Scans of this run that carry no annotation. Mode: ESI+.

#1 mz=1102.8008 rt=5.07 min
-----
978.456  151
713.266  121
687.130  128
645.025  121
584.865  123
564.894  354
563.894  214
562.897  1000
561.907  136
560.894  284
560.152  141
544.941  131
543.003  146
540.910  214
538.918  208
485.165  151
457.025  176
247.045  123
-----

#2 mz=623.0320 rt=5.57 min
-----
623.030  927
621.416  1000
558.009  254
547.321  142
541.006  302
540.001  889
503.015  140
477.992  517
476.001  203
471.182  157
455.983  515
415.980  375
396.959  138
394.049  147
358.944  151
331.954  382
329.956  149
83.097  140
-----

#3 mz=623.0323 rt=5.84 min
-----
623.032  1000
619.397  311
558.022  338
540.002  895
477.993  428
475.993  272
457.993  331
455.987  280
407.015  230
395.968  288
393.972  342
357.928  226
354.956  222
329.962  280
290.923  245
282.289  409
177.119  253
137.138  230
-----

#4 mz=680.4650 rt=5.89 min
-----
680.464  1000
622.018  383
598.083  517
574.995  458
517.515  458
495.107  383
485.757  467
477.855  492
434.212  583
432.015  508
422.172  392
408.143  433
391.068  400
238.199  450
198.859  433
164.934  475
157.095  467
97.043  567
-----

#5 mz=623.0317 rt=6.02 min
-----
623.031  1000
558.009  261
555.448  161
541.010  223
540.005  950
520.014  171
477.986  504
475.993  266
455.990  347
413.973  223
411.997  207
336.951  161
333.955  188
272.010  178
259.137  154
239.117  147
213.082  150
168.008  147
-----

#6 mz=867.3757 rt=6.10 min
-----
802.471  39
635.073  33
603.314  40
583.025  39
456.179  33
455.171  106
454.170  343
453.240  50
453.167  1000
438.197  43
437.194  128
417.171  48
387.096  36
313.038  39
297.113  40
269.034  43
261.163  35
236.056  36
-----

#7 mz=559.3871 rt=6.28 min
-----
377.040  59
292.182  74
291.201  76
291.009  86
289.198  394
288.196  1000
287.354  65
274.807  59
273.202  148
272.200  721
271.189  213
270.184  462
267.260  70
258.900  64
247.977  58
235.968  68
177.187  66
122.144  70
-----

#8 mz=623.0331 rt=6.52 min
-----
623.028  697
621.420  171
602.022  190
558.016  417
540.004  1000
523.111  150
477.989  301
475.987  301
453.158  169
415.980  197
413.990  183
395.978  157
393.969  218
351.957  194
322.275  273
290.927  218
269.939  178
232.924  169
-----

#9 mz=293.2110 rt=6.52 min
-----
226.118  37
210.090  117
197.081  53
196.084  39
196.074  52
185.082  398
184.076  1000
183.070  98
172.078  89
171.066  35
170.062  39
168.080  85
160.077  36
159.069  152
130.066  49
128.058  35
116.051  45
88.067  47
-----

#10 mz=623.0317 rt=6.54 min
-----
623.029  579
621.420  170
558.009  461
541.007  261
540.007  1000
477.992  248
476.035  148
456.001  182
455.983  177
431.990  152
415.969  198
395.966  230
393.970  216
336.072  189
322.272  209
309.923  155
288.994  161
282.278  189
-----

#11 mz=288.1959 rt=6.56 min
-----
288.193  975
286.214  140
200.108  109
200.071  124
189.075  204
188.068  186
186.093  231
186.055  218
184.072  110
176.067  106
175.063  1000
174.057  218
172.078  128
159.067  371
147.066  274
146.060  231
133.052  106
130.064  332
-----

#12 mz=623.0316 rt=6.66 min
-----
623.034  1000
559.020  222
558.017  479
540.004  838
530.950  215
499.882  218
477.987  515
455.987  293
417.110  199
415.991  352
413.979  199
393.972  407
331.949  205
289.942  446
193.121  238
184.958  196
145.049  205
88.004  238
-----

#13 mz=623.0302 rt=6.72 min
-----
623.029  1000
621.426  192
621.208  117
558.016  140
544.057  134
540.006  440
455.987  183
413.966  164
395.958  108
394.954  119
391.969  168
371.976  117
324.186  121
310.935  138
287.948  117
264.260  121
209.979  116
96.922  121
-----

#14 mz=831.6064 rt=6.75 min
-----
700.177  124
664.819  111
654.176  124
623.147  116
429.197  141
407.291  129
354.244  118
353.276  135
265.272  133
256.953  131
226.112  133
201.018  131
184.072  1000
175.137  111
157.117  113
118.092  126
117.092  122
115.072  131
-----

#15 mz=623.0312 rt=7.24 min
-----
623.028  880
621.407  223
540.008  1000
501.511  230
477.993  476
475.998  390
455.984  527
416.969  240
414.990  240
413.976  318
393.972  305
351.973  233
292.914  325
291.943  346
274.929  223
186.964  250
176.165  236
99.991  223
-----

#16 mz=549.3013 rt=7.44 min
-----
549.307  110
487.281  99
381.172  86
380.173  197
379.926  63
379.244  62
379.170  1000
286.183  62
247.214  146
233.115  97
215.103  81
207.049  63
201.845  62
149.020  114
133.090  62
121.062  62
105.998  72
104.993  94
-----

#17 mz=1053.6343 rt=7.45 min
-----
1050.621  82
891.186  84
669.225  105
563.305  96
551.303  129
550.306  540
549.300  1000
549.226  127
547.348  207
546.355  216
545.357  108
544.359  110
527.322  221
442.348  87
387.688  87
379.173  183
342.304  85
104.107  87
-----

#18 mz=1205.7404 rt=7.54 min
-----
723.393  120
703.412  158
703.127  74
702.530  84
702.411  129
701.412  1000
673.898  74
527.407  110
527.322  272
526.287  81
388.316  111
387.307  187
308.040  87
199.168  91
171.139  82
131.122  74
122.908  77
106.047  91
-----

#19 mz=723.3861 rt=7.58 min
-----
723.389  549
721.487  170
666.488  178
589.445  162
565.415  143
554.319  151
553.257  610
537.585  149
526.226  218
525.227  1000
421.294  143
417.147  159
319.223  143
229.201  141
186.081  218
184.077  241
166.089  162
133.085  159
-----

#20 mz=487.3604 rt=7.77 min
-----
487.361  1000
429.334  98
424.987  100
396.425  100
385.373  96
368.238  86
360.811  109
352.902  72
332.304  82
315.043  107
302.137  96
285.185  121
269.208  162
263.214  96
190.048  84
181.101  148
166.054  86
157.082  88
-----

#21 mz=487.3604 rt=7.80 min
-----
487.361  1000
451.361  130
447.228  80
440.393  96
431.652  101
407.284  111
373.233  86
344.224  113
317.216  120
302.856  105
294.948  90
278.235  90
265.104  166
263.918  138
260.159  122
258.156  151
258.133  80
247.039  117
-----

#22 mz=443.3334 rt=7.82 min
-----
443.332  1000
400.372  108
398.350  121
349.118  94
341.350  108
341.325  161
313.098  105
311.191  107
309.286  101
300.291  101
289.038  107
161.136  108
148.004  110
144.081  117
132.089  110
121.888  92
120.081  121
102.091  96
-----

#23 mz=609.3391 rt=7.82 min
-----
609.341  1000
606.448  81
605.318  116
452.201  96
439.413  81
432.217  79
391.158  81
369.379  91
369.341  96
340.155  113
339.297  76
309.223  81
299.244  82
293.145  85
249.906  98
184.072  79
164.158  85
159.109  81
-----

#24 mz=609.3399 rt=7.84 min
-----
609.339  1000
554.348  165
502.445  122
499.895  145
395.258  140
393.245  137
389.262  122
380.166  142
355.072  137
351.153  122
321.243  262
245.155  140
184.075  147
174.843  142
173.013  185
164.928  147
140.103  135
123.080  130
-----

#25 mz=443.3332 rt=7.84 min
-----
443.335  1000
426.336  90
424.319  133
401.284  107
398.108  88
341.322  99
340.328  121
329.184  86
283.266  230
257.049  96
255.216  140
225.109  96
184.075  123
158.100  90
135.113  101
117.069  103
113.096  105
102.089  144
-----

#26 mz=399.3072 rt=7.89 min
-----
399.304  1000
384.328  137
370.345  148
343.230  130
315.162  118
310.353  109
293.236  111
187.080  151
184.069  121
180.828  111
169.093  148
150.135  158
145.099  132
114.957  128
113.144  132
109.102  158
104.107  123
100.050  151
-----

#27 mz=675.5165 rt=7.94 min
-----
639.484  43
393.300  46
379.264  44
378.270  78
377.267  361
322.244  164
321.240  1000
319.259  45
319.227  90
314.256  51
300.946  44
283.268  50
277.221  50
198.999  48
197.156  43
158.811  45
122.846  42
112.126  43
-----

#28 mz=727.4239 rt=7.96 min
-----
727.425  1000
685.420  162
666.469  152
605.539  123
582.229  121
542.496  190
531.275  158
436.311  176
435.308  144
423.292  154
378.259  239
377.268  607
259.169  123
231.062  138
184.069  231
147.987  123
109.103  126
85.031  142
-----

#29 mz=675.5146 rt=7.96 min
-----
494.108  93
378.267  139
377.267  448
322.244  567
321.240  1000
319.225  157
313.204  87
282.836  97
261.144  105
233.112  97
218.046  87
212.033  87
166.918  89
155.142  118
154.848  87
137.133  115
123.122  100
96.088  90
-----

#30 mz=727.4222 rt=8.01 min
-----
666.609  93
666.479  109
590.575  88
542.483  155
533.280  105
436.327  88
435.380  116
377.268  1000
371.181  110
371.066  87
370.021  96
350.323  90
313.041  88
254.137  93
240.093  110
238.217  93
114.000  88
86.095  105
-----

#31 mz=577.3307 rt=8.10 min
-----
575.432  97
550.935  101
408.220  92
407.262  94
407.200  465
393.228  94
381.170  111
380.174  200
379.170  1000
377.144  92
251.091  102
236.239  99
221.085  101
219.101  95
215.178  106
149.019  205
147.077  97
125.144  122
-----

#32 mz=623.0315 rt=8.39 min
-----
623.028  970
565.217  287
540.006  1000
494.000  374
478.997  330
477.987  700
457.992  283
415.974  365
393.969  391
353.258  287
313.767  378
309.950  500
290.929  309
248.923  330
246.986  287
184.074  661
149.131  287
117.038  304
-----

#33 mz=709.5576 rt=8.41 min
-----
586.394  37
571.474  54
380.284  213
379.282  1000
378.335  57
378.099  37
355.270  35
355.176  35
354.269  260
353.267  899
351.179  37
334.005  35
199.210  42
193.090  46
185.075  35
184.073  112
147.094  39
83.089  36
-----

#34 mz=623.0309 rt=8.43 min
-----
623.030  810
621.425  199
559.010  181
540.004  654
477.990  322
476.002  196
448.956  172
440.455  187
413.975  316
393.975  235
357.375  175
341.068  175
290.235  190
266.173  307
248.979  169
185.079  190
184.071  1000
98.981  190
-----

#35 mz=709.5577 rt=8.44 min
-----
577.508  22
576.499  23
381.292  38
380.285  195
379.371  22
379.281  857
378.325  41
355.270  60
354.270  211
353.265  1000
351.241  22
349.263  29
335.238  22
258.152  20
221.136  26
217.175  19
199.167  19
184.072  26
-----

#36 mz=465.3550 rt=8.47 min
-----
465.353  1000
463.327  96
436.326  131
410.426  94
368.352  131
354.225  110
344.229  135
330.899  108
311.292  91
227.084  164
219.066  98
212.061  94
186.951  112
185.077  119
183.110  114
173.128  127
167.052  108
81.076  108
-----

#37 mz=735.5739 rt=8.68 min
-----
733.579  139
695.454  310
593.528  159
591.542  231
439.216  147
381.290  171
380.289  262
379.281  885
379.100  154
363.295  135
347.148  156
207.123  149
185.075  308
184.075  1000
168.062  166
164.007  228
142.897  135
102.950  137
-----

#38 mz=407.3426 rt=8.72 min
-----
407.343  1000
405.705  76
405.192  83
405.164  131
375.214  85
347.261  86
305.255  89
287.172  99
265.289  99
264.328  96
264.270  154
207.135  86
184.074  317
165.159  82
162.862  89
143.888  119
129.016  82
125.006  76
-----

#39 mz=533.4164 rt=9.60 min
-----
490.407  309
473.402  414
459.259  544
403.264  361
403.205  1000
347.142  471
298.227  298
282.272  602
264.272  345
256.297  351
226.073  309
213.253  351
195.104  377
178.056  345
113.098  314
112.041  335
105.069  560
93.068  304
-----

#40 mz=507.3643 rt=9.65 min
-----
507.363  1000
505.422  147
488.476  184
469.048  130
401.196  128
391.217  116
313.268  317
283.174  135
277.224  137
271.171  161
251.120  137
199.170  147
196.133  142
195.100  220
193.079  137
152.072  132
125.090  121
111.113  158
-----

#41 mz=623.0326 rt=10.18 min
-----
623.033  1000
621.422  145
619.363  248
541.017  140
540.005  321
478.000  323
475.987  239
455.986  230
413.971  228
393.967  194
374.973  154
354.940  160
288.200  140
286.206  167
271.164  145
264.271  732
82.067  151
81.071  140
-----

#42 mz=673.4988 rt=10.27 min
-----
673.502  1000
671.602  109
671.480  283
623.435  127
427.383  102
391.244  143
346.298  102
337.239  102
335.219  194
297.216  102
265.269  109
261.170  144
215.164  104
157.127  132
156.109  102
107.087  109
95.088  124
86.099  144
-----

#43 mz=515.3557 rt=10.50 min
-----
515.350  1000
513.511  122
512.505  125
477.194  151
426.796  149
408.776  122
363.169  130
357.356  156
355.285  122
347.190  158
325.813  141
318.786  230
307.108  137
284.812  139
280.884  245
274.807  120
257.266  161
235.232  156
-----

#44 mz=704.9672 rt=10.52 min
-----
704.959  331
620.535  127
606.556  166
605.549  334
565.502  133
564.500  469
563.501  964
475.286  135
351.231  142
229.144  142
200.120  129
185.079  178
184.074  1000
158.124  208
157.127  209
149.155  131
115.072  125
100.090  122
-----

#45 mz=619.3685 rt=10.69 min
-----
619.368  860
616.520  317
599.658  361
573.350  471
560.519  356
540.995  461
540.005  486
525.709  322
477.991  529
475.996  312
362.298  423
283.278  317
282.273  755
264.272  1000
196.868  327
185.193  375
164.118  336
118.075  312
-----

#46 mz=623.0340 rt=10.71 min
-----
623.029  1000
620.365  504
619.367  209
604.603  399
600.744  236
560.526  229
540.005  283
511.239  244
509.456  248
371.725  217
371.115  240
367.231  275
313.275  357
282.277  295
264.268  911
262.247  213
224.236  217
130.159  225
-----

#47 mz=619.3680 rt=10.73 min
-----
619.366  1000
617.507  314
617.397  362
616.496  333
616.459  300
573.361  476
540.005  843
455.992  486
413.992  310
362.307  428
348.306  352
323.191  295
299.151  428
282.280  524
264.265  700
250.254  352
156.136  348
93.074  343
-----

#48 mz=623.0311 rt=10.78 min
-----
623.032  204
620.369  152
619.479  134
619.362  122
558.009  147
540.010  137
477.993  172
415.977  127
413.966  109
385.200  119
372.976  107
282.282  159
265.274  176
264.268  1000
260.945  107
250.249  325
150.064  105
115.088  116
-----

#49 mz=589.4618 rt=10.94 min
-----
587.600  183
587.544  1000
587.465  122
585.450  109
555.466  118
531.485  115
380.196  118
355.281  122
327.332  139
312.254  142
310.308  233
302.710  118
282.284  157
264.263  137
246.217  109
243.126  131
204.098  131
129.129  118
-----

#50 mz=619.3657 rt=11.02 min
-----
619.359  1000
617.555  347
617.483  351
617.399  337
616.561  316
559.506  313
540.006  419
516.185  261
508.769  234
476.005  265
380.312  478
311.295  223
264.314  265
264.270  244
263.278  247
262.253  230
249.092  223
223.088  227
-----

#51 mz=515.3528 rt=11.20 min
-----
515.356  1000
513.520  147
513.407  92
512.511  255
473.402  84
469.315  99
467.396  87
336.810  161
318.797  101
283.264  106
275.961  137
256.262  152
212.238  89
197.119  94
145.917  135
117.066  132
103.043  130
91.056  135
-----

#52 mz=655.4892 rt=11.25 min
-----
655.488  1000
653.469  117
590.484  150
589.538  171
588.522  126
529.361  109
496.376  108
376.276  108
371.226  167
337.275  130
319.220  284
296.167  108
225.043  130
215.050  119
182.124  109
163.108  109
95.081  135
83.091  156
-----

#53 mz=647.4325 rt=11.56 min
-----
647.436  219
645.463  133
633.620  155
632.630  145
382.965  127
361.222  127
309.299  130
282.314  130
282.278  116
265.269  171
264.269  1000
263.253  171
262.253  141
250.220  114
233.197  131
218.906  122
213.012  130
95.091  118
-----

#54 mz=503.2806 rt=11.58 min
-----
503.285  1000
501.372  229
501.327  126
500.429  103
487.467  116
460.324  158
458.276  107
457.274  212
444.339  105
399.230  146
331.268  111
287.273  122
255.152  105
229.003  122
190.972  101
139.069  105
115.963  131
82.946  122
-----

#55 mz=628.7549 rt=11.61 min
-----
626.425  543
612.904  552
561.481  526
540.230  491
529.651  474
432.081  500
375.275  526
314.274  491
313.268  595
273.185  466
271.247  535
255.156  526
243.152  561
233.908  509
216.923  604
186.120  474
157.105  543
117.090  1000
-----

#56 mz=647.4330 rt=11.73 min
-----
647.435  289
644.398  82
627.609  84
609.419  503
608.419  1000
592.415  78
422.170  85
341.894  84
337.275  77
283.276  72
282.280  351
280.267  96
266.273  80
265.265  107
264.265  648
262.245  74
253.272  82
108.091  100
-----

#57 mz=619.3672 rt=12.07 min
-----
619.371  1000
617.577  355
574.048  355
573.356  320
559.521  314
540.007  586
479.438  397
459.135  379
458.071  361
392.004  367
316.233  320
282.277  550
275.272  397
264.266  882
262.270  314
233.228  320
183.068  414
176.136  450
-----

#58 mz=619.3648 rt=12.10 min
-----
619.363  1000
617.590  242
616.567  199
558.050  210
503.314  228
490.292  285
435.367  217
362.295  345
335.143  199
282.279  288
264.271  562
262.246  235
257.096  203
215.234  196
171.081  189
166.056  231
129.070  228
80.949  224
-----

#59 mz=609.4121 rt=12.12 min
-----
609.411  1000
606.423  140
590.357  125
589.420  117
556.567  133
480.264  121
352.248  135
320.869  107
310.307  105
307.251  103
294.166  127
289.061  105
243.238  138
233.191  113
172.146  115
124.114  125
123.119  101
90.980  111
-----

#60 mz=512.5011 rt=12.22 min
-----
512.503  1000
489.812  530
471.022  470
470.381  530
469.371  769
465.371  436
426.803  487
309.279  539
299.351  539
288.254  436
283.317  479
283.173  820
271.266  513
254.244  812
216.918  479
182.162  624
115.961  436
85.025  479
-----

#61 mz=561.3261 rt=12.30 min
-----
561.330  591
559.516  380
559.383  1000
540.984  109
516.335  107
515.323  227
487.341  99
470.299  120
431.285  105
399.255  132
358.365  105
310.306  130
242.942  105
216.096  126
198.865  124
148.012  132
131.063  118
115.071  132
-----

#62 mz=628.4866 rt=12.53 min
-----
626.676  110
626.422  105
593.474  108
586.063  121
563.583  132
561.507  316
560.498  1000
466.126  121
357.150  110
311.303  138
289.163  134
210.124  110
209.229  141
179.000  156
125.109  116
118.978  108
117.097  130
96.057  143
-----

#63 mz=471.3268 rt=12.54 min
-----
471.324  1000
469.387  103
469.227  190
468.450  96
427.276  83
415.678  85
404.980  114
386.275  132
379.294  98
369.135  94
362.977  87
247.085  81
159.114  134
158.969  130
157.090  143
129.018  130
115.966  103
112.113  119
-----

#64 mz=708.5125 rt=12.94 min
-----
706.432  70
664.461  393
663.454  755
639.498  108
610.404  69
608.396  378
607.389  972
553.339  84
552.334  285
551.418  96
551.329  847
496.268  354
495.851  62
495.265  1000
440.205  145
439.202  127
184.075  78
147.111  65
-----

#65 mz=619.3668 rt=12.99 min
-----
619.360  1000
616.530  143
573.339  141
561.495  192
559.010  129
558.028  232
540.005  253
455.989  129
430.401  183
420.670  126
357.191  129
282.281  152
264.269  494
261.167  131
258.117  143
216.107  129
207.072  129
124.012  143
-----

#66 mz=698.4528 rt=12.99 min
-----
698.450  686
696.578  586
695.450  643
669.451  929
664.462  743
663.455  829
644.592  829
633.506  628
611.880  900
589.340  729
561.503  571
560.485  914
483.451  657
319.209  929
214.908  671
203.121  571
200.128  1000
190.967  600
-----

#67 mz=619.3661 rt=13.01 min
-----
619.365  1000
617.611  282
617.483  187
616.588  875
583.861  172
574.359  181
573.364  181
561.508  240
559.381  184
553.286  178
478.986  169
409.135  172
309.276  190
292.281  229
265.261  240
264.271  816
250.988  175
248.983  175
-----

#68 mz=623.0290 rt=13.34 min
-----
623.035  1000
559.018  261
558.010  438
540.007  542
478.042  246
477.991  461
475.979  258
437.411  154
434.970  249
428.013  171
413.980  255
331.949  165
285.947  223
280.897  156
252.275  165
229.927  177
186.968  168
110.081  177
-----

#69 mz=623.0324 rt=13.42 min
-----
623.029  1000
558.018  332
540.004  965
534.207  164
524.687  174
479.007  164
477.988  363
475.992  350
455.989  257
453.695  166
395.963  194
393.965  327
391.980  176
353.960  264
351.966  247
333.951  252
331.947  189
287.943  161
-----

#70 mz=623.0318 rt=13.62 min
-----
623.029  1000
602.011  206
558.017  706
541.008  246
540.006  897
477.987  492
475.996  188
455.983  239
406.864  209
404.820  191
393.974  452
388.870  188
383.950  188
331.953  339
311.955  214
289.937  276
269.945  239
206.977  191
-----

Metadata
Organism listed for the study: Homo sapiens
MS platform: maXis
Preparation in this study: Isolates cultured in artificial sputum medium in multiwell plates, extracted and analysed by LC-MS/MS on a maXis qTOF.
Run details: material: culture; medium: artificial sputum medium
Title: CF Strains ASM Media
Accession: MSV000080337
